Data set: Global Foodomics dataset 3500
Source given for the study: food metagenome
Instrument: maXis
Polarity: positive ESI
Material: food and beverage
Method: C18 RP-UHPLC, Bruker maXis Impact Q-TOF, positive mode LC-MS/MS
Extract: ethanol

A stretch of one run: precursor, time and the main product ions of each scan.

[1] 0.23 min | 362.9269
# mz;Int.
185.0421;262
203.0529;999

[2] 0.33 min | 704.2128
# mz;Int.
185.0423;62
203.0531;101
281.0705;74
362.0968;69
365.1057;999
366.1096;105

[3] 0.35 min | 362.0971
# mz;Int.
85.0294;70
127.0393;167
145.0489;58
158.9967;112
170.9976;61
182.0341;41
185.0419;265
189.0066;47
191.0382;71
200.0432;52
201.0083;51
203.0527;999
219.0178;52
261.0288;72

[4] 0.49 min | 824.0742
# mz;Int.
203.0526;999
204.0553;77
365.1074;101
644.0109;395
645.0145;80

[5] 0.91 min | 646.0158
# mz;Int.
238.0403;48
518.9511;46
644.0093;999

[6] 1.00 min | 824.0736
# mz;Int.
203.0527;999
204.0546;86
355.0356;42
365.1036;153
644.0107;559
645.0178;77

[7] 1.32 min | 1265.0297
# mz;Int.
135.0015;52
365.1060;143
644.0104;999
645.0105;151

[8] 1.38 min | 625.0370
# mz;Int.
477.9890;42
540.0063;112
622.0287;999
623.0316;177

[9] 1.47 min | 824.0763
# mz;Int.
188.0706;333
203.0526;557
204.0524;68
205.0960;214
540.0016;41
622.0281;999
623.0349;132
644.0151;229

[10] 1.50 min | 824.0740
# mz;Int.
188.0708;368
203.0514;401
204.0545;50
205.0989;252
365.1046;64
393.9099;51
622.0289;999
623.0347;163
644.0117;280
645.0060;54

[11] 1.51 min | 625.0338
# mz;Int.
477.9899;44
540.0062;113
622.0291;999
623.0321;174

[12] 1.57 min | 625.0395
# mz;Int.
540.0062;112
622.0287;999
623.0316;171

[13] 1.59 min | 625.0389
# mz;Int.
477.9907;45
540.0062;116
622.0287;999
623.0317;161

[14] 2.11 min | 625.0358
# mz;Int.
477.9895;47
540.0058;122
622.0287;999
623.0322;166

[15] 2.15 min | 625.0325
# mz;Int.
477.9899;42
540.0060;110
622.0286;999
623.0312;181

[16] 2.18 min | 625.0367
# mz;Int.
540.0068;108
622.0286;999
623.0322;172

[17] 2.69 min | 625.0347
# mz;Int.
477.9898;41
540.0071;102
622.0291;999
623.0319;178

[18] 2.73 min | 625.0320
# mz;Int.
477.9890;42
540.0061;119
622.0288;999
623.0317;181

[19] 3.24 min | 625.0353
# mz;Int.
477.9893;48
540.0061;116
622.0291;999
623.0328;176

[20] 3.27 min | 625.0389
# mz;Int.
477.9890;42
540.0063;105
622.0286;999
623.0314;170

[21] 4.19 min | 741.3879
# mz;Int.
622.0179;37
741.3910;999

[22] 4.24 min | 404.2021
# mz;Int.
140.0683;261
404.2010;999

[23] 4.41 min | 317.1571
# mz;Int.
96.0178;118
97.0250;164
113.0208;245
139.0371;222
149.0580;62
156.0390;651
169.0470;999
170.0499;76
183.0630;125
197.0762;55
211.0919;108

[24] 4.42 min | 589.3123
# mz;Int.
133.0885;25
261.1297;16
287.1465;14
299.1423;16
305.1560;16
349.1882;18
393.2100;27
481.2568;14
586.3026;97
586.8049;96
587.3048;30
589.3115;999

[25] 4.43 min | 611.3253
# mz;Int.
133.0849;62
608.3184;85
608.8204;74
611.3269;999

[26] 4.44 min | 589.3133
# mz;Int.
89.0587;51
133.0880;47
177.1161;48
393.2115;27
437.2345;31
586.3051;65
586.8055;63
587.3038;75
589.3121;999

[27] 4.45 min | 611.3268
# mz;Int.
133.0847;14
177.1123;17
217.1048;13
349.1813;12
437.2332;15
608.3165;131
608.8221;59
609.3184;60
611.3241;999

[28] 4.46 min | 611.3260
# mz;Int.
89.0598;26
133.0854;28
166.0890;12
261.1299;12
305.1595;13
393.2056;24
437.2387;40
481.2633;15
525.2787;22
608.3138;131
608.8142;71
609.3173;45
609.8196;15
611.3243;999

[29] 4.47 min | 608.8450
# mz;Int.
89.0599;892
133.0871;999
261.1300;620
393.2051;673
415.1920;518
481.2661;529
586.3052;598

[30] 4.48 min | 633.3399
# mz;Int.
89.0610;39
131.0678;19
437.2384;22
608.3143;34
630.3298;118
630.8259;113
631.3381;43
633.3376;999

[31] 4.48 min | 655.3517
# mz;Int.
89.0628;29
133.0843;44
393.2127;26
437.2345;33
481.2575;42
652.3414;93
652.8475;53
653.3355;33
655.3511;999

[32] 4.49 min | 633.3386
# mz;Int.
89.0623;9
133.0871;30
233.0744;10
277.1084;11
305.1555;11
393.2101;21
437.2380;19
481.2721;16
608.3160;18
622.0264;10
630.3272;109
630.8321;60
631.3347;55
631.8375;10
633.3391;999

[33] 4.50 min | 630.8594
# mz;Int.
89.0607;674
133.0850;827
177.1105;479
349.1800;999
437.2395;609
525.2855;473
569.3200;455
622.0241;550

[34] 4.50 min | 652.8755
# mz;Int.
89.0591;738
133.0881;999
305.1588;272
419.2387;272

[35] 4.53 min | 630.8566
# mz;Int.
89.0594;934
111.0457;320
113.0594;309
133.0859;999
137.0590;461
177.1131;694
437.2392;301
481.2535;341
503.2528;276

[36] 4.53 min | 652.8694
# mz;Int.
89.0602;682
133.0863;999
155.0683;329
177.1100;413
261.1310;416
305.1564;263
349.1823;283
393.2194;562
437.2384;419

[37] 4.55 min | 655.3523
# mz;Int.
89.0593;112
133.0865;98
155.0690;43
177.1096;49
305.1547;34
333.0618;36
355.0449;59
385.0520;33
525.2844;30
622.0259;30
652.3419;82
652.8459;89
655.3499;999

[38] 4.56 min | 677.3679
# mz;Int.
133.0851;30
151.0952;11
261.1283;12
333.0629;13
355.0460;22
357.0347;11
437.2317;12
481.2567;32
674.3517;149
674.8607;62
675.3591;29
675.8646;14
677.3623;999

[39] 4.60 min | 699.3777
# mz;Int.
89.0602;34
133.0874;23
331.1750;17
350.1812;13
393.2057;25
437.2337;22
481.2609;14
525.2928;22
644.0197;24
696.3710;79
696.8673;71
697.3727;41
699.3767;999

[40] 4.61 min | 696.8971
# mz;Int.
89.0591;897
133.0869;999
155.0711;299
177.1102;535
349.1830;275
393.2126;311

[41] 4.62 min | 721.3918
# mz;Int.
87.0430;23
133.0891;40
393.2059;21
622.0280;23
718.3821;77
718.8893;77
719.3817;43
719.8486;24
721.3888;999

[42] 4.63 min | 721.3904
# mz;Int.
133.0861;42
305.1576;20
393.2062;19
437.2310;27
459.2184;17
525.2816;26
718.3809;113
718.8865;81
719.3909;46
721.3895;999

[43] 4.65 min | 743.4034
# mz;Int.
133.0865;46
135.0023;31
349.1832;25
393.2119;31
437.2340;34
622.0189;39
740.3911;126
740.8908;35
741.4006;31
743.4030;999

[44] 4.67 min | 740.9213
# mz;Int.
89.0593;962
133.0869;795
177.1101;999
437.2413;758

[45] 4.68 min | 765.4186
# mz;Int.
133.0847;45
622.0223;58
644.0067;45
741.4028;35
762.4084;128
762.9301;63
765.4147;999

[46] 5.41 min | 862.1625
# mz;Int.
241.1412;999
242.1435;81
644.0085;666
645.0143;165

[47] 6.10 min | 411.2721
# mz;Int.
161.1301;44
259.2042;27
320.2548;28
409.2524;126
411.2723;999

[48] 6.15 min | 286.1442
# mz;Int.
115.0548;246
135.0448;259
143.0488;289
159.0434;49
171.0444;122
172.0478;48
173.0587;101
201.0539;999
202.0588;91
286.1450;115

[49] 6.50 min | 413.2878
# mz;Int.
104.1073;43
107.0854;39
119.0861;137
120.0878;42
184.0711;89
259.0801;42
335.1845;59
353.1961;134
411.2675;116
413.2880;999

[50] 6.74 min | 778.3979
# mz;Int.
170.0817;97
188.0932;117
313.2741;999
314.2787;136
337.2750;449
350.1438;242
368.1539;127
393.2627;418
394.2668;98
407.2382;103
409.2561;105
514.2948;263
532.3039;735
533.3063;196
562.3130;132
616.3438;84
617.3481;106
664.3577;86
724.3628;201
725.3771;95
742.3701;90
760.3774;99

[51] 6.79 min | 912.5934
# mz;Int.
146.9820;119
337.2746;53
483.2486;418
484.2520;100
542.3220;999
543.3251;290
544.3280;54

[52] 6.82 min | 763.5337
# mz;Int.
184.0735;53
391.2460;444
392.2489;120
393.2616;999
394.2650;239

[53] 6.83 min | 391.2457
# mz;Int.
123.0813;6
179.1481;7
303.2260;7
391.2449;999

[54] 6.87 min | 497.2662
# mz;Int.
79.0560;56
95.0873;55
105.0703;70
107.0852;50
120.9671;188
121.1021;57
123.1190;54
131.0866;48
133.1022;54
157.1005;49
163.1472;61
184.0735;216
195.0018;193
203.1795;71
330.2801;73
337.2746;344
338.2784;85
361.2729;230
377.2682;83
439.2207;283
457.2308;999
458.2324;210

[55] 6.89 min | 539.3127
# mz;Int.
86.0971;57
104.1074;400
146.9820;202
184.0737;50
337.2743;146
483.2485;999
484.2520;164
502.3299;50

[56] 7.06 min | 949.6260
# mz;Int.
104.1077;99
184.0735;196
478.3317;51
496.3405;999
497.3439;272
498.3455;46

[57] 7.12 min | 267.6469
# mz;Int.
86.0960;210
104.1077;778
112.9901;292
118.9202;249
121.0209;71
125.0004;305
131.0000;163
135.9231;56
136.9316;382
154.9422;97
162.9467;433
163.0160;77
166.0647;80
180.9567;286
184.0737;999
190.9637;93
192.9595;115
198.9674;194
210.9678;239
216.9780;116
222.0209;62
228.9782;87

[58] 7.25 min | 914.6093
# mz;Int.
104.1075;206
485.2648;414
486.2691;106
544.3378;999
545.3407;295
546.3442;45

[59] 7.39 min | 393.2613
# mz;Int.
91.0547;61
93.0703;57
95.0856;110
107.0842;67
121.1004;81
135.1195;59
143.0878;67
155.0126;102
187.1447;69
201.1657;84
301.2480;72
391.2408;166
391.2861;55
393.2609;999

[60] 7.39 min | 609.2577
# mz;Int.
537.3041;999
538.3071;276
573.2798;107
609.2570;202

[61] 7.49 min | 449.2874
# mz;Int.
239.0947;15
281.3097;18
293.0611;16
298.3088;18
337.2090;19
353.2020;26
355.2198;29
373.2285;27
374.2324;16
449.2870;999

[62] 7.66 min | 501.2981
# mz;Int.
120.9650;84
195.0027;162
236.1509;68
341.3056;412
342.3108;69
381.2962;79
443.2519;186
461.2635;999
462.2667;185

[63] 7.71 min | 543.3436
# mz;Int.
86.0978;47
104.1077;350
146.9819;207
341.3060;207
487.2792;999
488.2826;161
541.3339;145
